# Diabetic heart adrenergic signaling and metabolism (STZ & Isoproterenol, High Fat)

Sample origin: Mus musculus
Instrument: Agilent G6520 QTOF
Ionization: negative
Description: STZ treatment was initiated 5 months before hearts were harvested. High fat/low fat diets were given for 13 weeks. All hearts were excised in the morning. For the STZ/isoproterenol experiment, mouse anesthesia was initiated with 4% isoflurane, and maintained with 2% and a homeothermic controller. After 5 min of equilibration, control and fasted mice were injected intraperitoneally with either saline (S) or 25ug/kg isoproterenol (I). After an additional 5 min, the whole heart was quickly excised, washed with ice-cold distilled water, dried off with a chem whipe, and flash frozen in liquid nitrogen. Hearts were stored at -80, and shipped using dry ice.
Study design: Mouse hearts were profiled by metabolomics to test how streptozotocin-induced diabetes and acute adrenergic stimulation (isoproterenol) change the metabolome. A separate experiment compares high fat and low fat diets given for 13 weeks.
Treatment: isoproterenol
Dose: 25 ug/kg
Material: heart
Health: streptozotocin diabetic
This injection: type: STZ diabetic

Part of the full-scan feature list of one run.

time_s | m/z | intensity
214 | 210.076 | 1.7e3
214 | 869.505 | 1.6e3
214 | 381.265 | 1.5e3
214 | 824.499 | 1.0e3
215 | 861.516 | 2.7e3
215 | 922.459 | 2.6e3
215 | 924.459 | 2.6e3
215 | 309.141 | 1.1e3
215 | 241.204 | 8.9e2
216 | 176.035 | 1.2e3
216 | 800.513 | 8.8e2
217 | 341.239 | 2.8e3
217 | 95.007 | 2.7e3
217 | 604.437 | 2.5e3
217 | 212.078 | 2.1e3
217 | 744.448 | 1.5e3
217 | 535.301 | 9.7e2
217 | 825.484 | 9.2e2
217 | 157.109 | 8.3e2
218 | 85.023 | 4.7e3
218 | 875.529 | 2.9e3
218 | 960.616 | 2.6e3
218 | 243.050 | 2.5e3
218 | 600.207 | 9.3e2
219 | 385.290 | 1.7e3
219 | 125.017 | 1.2e3
219 | 479.157 | 9.2e2
219 | 938.433 | 8.9e2
220 | 114.023 | 3.8e3
221 | 743.447 | 2.8e3
221 | 574.428 | 2.5e3
221 | 313.216 | 1.3e3
221 | 829.511 | 1.2e3
221 | 263.112 | 1.1e3
221 | 259.063 | 1.1e3
221 | 153.082 | 1.1e3
222 | 959.613 | 4.2e3
222 | 260.059 | 2.8e3
222 | 175.138 | 2.6e3
222 | 410.130 | 2.6e3
